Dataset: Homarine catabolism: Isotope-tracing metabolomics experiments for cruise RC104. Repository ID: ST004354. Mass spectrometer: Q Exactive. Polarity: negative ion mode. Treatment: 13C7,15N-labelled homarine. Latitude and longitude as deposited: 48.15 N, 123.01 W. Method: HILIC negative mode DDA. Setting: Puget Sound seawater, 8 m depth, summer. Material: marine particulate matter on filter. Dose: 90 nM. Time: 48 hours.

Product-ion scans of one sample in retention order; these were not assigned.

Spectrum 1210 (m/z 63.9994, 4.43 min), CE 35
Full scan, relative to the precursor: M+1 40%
VERY STRONG (over 70%) | 63.999
WEAK (up to 10%) | 61.088; 61.090

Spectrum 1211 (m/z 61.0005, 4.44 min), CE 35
VERY STRONG (over 70%) | 60.992

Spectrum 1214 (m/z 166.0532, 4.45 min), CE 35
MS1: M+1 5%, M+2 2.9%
VERY STRONG (over 70%) | 166.053
STRONG (30 to 70%) | 79.956
WEAK (up to 10%) | 80.964

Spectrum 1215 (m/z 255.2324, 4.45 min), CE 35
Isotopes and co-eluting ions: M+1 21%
VERY STRONG (over 70%) | 255.233
WEAK (up to 10%) | 255.088

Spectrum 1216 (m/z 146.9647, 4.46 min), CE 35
VERY STRONG (over 70%) | 61.987
WEAK (up to 10%) | 87.007; 119.024

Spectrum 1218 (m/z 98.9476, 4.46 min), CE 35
VERY STRONG (over 70%) | 98.948
WEAK (up to 10%) | 71.013; 82.953

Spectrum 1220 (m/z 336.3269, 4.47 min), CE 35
VERY STRONG (over 70%) | 336.327
WEAK (up to 10%) | 58.029; 66.912; 76.050; 79.896; 113.107; 226.884

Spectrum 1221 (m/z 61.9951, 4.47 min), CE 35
VERY STRONG (over 70%) | 61.987
STRONG (30 to 70%) | 61.995
WEAK (up to 10%) | 60.992

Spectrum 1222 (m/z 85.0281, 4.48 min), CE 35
VERY STRONG (over 70%) | 68.955
STRONG (30 to 70%) | 85.028

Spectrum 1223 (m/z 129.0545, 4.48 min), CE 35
VERY STRONG (over 70%) | 83.049; 111.044; 129.055
STRONG (30 to 70%) | 85.028; 85.065
MEDIUM (10 to 30%) | 73.028

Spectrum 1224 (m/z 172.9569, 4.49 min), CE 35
VERY STRONG (over 70%) | 154.946
STRONG (30 to 70%) | 172.957
WEAK (up to 10%) | 59.013; 76.969

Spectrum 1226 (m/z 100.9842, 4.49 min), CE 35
VERY STRONG (over 70%) | 56.995
STRONG (30 to 70%) | 60.992
MEDIUM (10 to 30%) | 58.029
WEAK (up to 10%) | 73.023

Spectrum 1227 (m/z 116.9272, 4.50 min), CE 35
VERY STRONG (over 70%) | 116.927
MEDIUM (10 to 30%) | 99.924
WEAK (up to 10%) | 73.028; 90.008

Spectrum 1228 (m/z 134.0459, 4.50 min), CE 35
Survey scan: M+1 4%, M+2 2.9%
VERY STRONG (over 70%) | 134.046
MEDIUM (10 to 30%) | 107.035
WEAK (up to 10%) | 65.013; 92.024

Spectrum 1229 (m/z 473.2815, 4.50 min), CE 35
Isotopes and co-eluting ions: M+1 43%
VERY STRONG (over 70%) | 473.282
WEAK (up to 10%) | 83.059; 205.159; 219.055; 219.068; 289.867; 347.741; 432.765; 439.230; 455.908; 457.252

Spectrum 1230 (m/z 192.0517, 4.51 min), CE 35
VERY STRONG (over 70%) | 177.028; 192.052
STRONG (30 to 70%) | 134.022
MEDIUM (10 to 30%) | 152.038
WEAK (up to 10%) | 117.154; 150.091; 161.870; 166.054

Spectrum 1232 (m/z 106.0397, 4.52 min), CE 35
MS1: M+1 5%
VERY STRONG (over 70%) | 106.040
MEDIUM (10 to 30%) | 65.013
WEAK (up to 10%) | 59.995; 60.007; 64.018; 79.029

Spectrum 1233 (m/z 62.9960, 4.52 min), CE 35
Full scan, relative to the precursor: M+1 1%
VERY STRONG (over 70%) | 62.996

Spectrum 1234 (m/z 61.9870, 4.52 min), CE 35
VERY STRONG (over 70%) | 61.987
STRONG (30 to 70%) | 61.995
WEAK (up to 10%) | 60.992

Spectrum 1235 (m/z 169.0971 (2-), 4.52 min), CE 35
VERY STRONG (over 70%) | 169.097
MEDIUM (10 to 30%) | 61.987; 84.950
WEAK (up to 10%) | 57.033; 66.674; 72.629; 93.511; 97.028; 125.060; 125.096; 126.204; 219.433; 220.240; 253.386

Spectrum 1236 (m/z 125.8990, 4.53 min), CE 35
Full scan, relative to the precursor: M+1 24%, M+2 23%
VERY STRONG (over 70%) | 125.899
WEAK (up to 10%) | 55.939; 59.939

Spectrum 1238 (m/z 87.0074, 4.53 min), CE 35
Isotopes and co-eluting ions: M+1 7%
VERY STRONG (over 70%) | 87.008
MEDIUM (10 to 30%) | 72.798
WEAK (up to 10%) | 60.443; 69.735; 76.114; 76.117

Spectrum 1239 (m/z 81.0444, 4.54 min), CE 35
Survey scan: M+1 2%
VERY STRONG (over 70%) | 81.044
MEDIUM (10 to 30%) | 65.013
WEAK (up to 10%) | 64.018

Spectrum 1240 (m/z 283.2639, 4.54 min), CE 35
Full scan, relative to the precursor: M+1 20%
VERY STRONG (over 70%) | 283.264

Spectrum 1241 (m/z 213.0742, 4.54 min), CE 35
VERY STRONG (over 70%) | 213.078
MEDIUM (10 to 30%) | 64.969; 149.115
WEAK (up to 10%) | 63.961; 65.968; 92.049; 93.053; 136.043; 137.046; 141.000; 142.004; 147.100; 156.011; 157.015

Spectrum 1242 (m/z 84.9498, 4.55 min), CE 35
VERY STRONG (over 70%) | 84.950
WEAK (up to 10%) | 68.955

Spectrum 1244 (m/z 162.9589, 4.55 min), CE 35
VERY STRONG (over 70%) | 56.995
STRONG (30 to 70%) | 122.966
MEDIUM (10 to 30%) | 140.977; 162.959
WEAK (up to 10%) | 121.051

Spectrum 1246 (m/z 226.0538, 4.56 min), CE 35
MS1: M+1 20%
VERY STRONG (over 70%) | 57.033; 156.011
STRONG (30 to 70%) | 226.054
MEDIUM (10 to 30%) | 141.000
WEAK (up to 10%) | 61.987; 63.961; 92.049; 93.033; 184.056; 223.891; 223.902

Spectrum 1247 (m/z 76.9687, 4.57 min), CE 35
VERY STRONG (over 70%) | 76.969
WEAK (up to 10%) | 59.966; 59.984

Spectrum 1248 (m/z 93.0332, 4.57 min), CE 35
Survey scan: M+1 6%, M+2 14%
VERY STRONG (over 70%) | 93.033
WEAK (up to 10%) | 65.013; 65.038; 65.997; 66.034; 73.010; 74.990; 75.946; 83.889
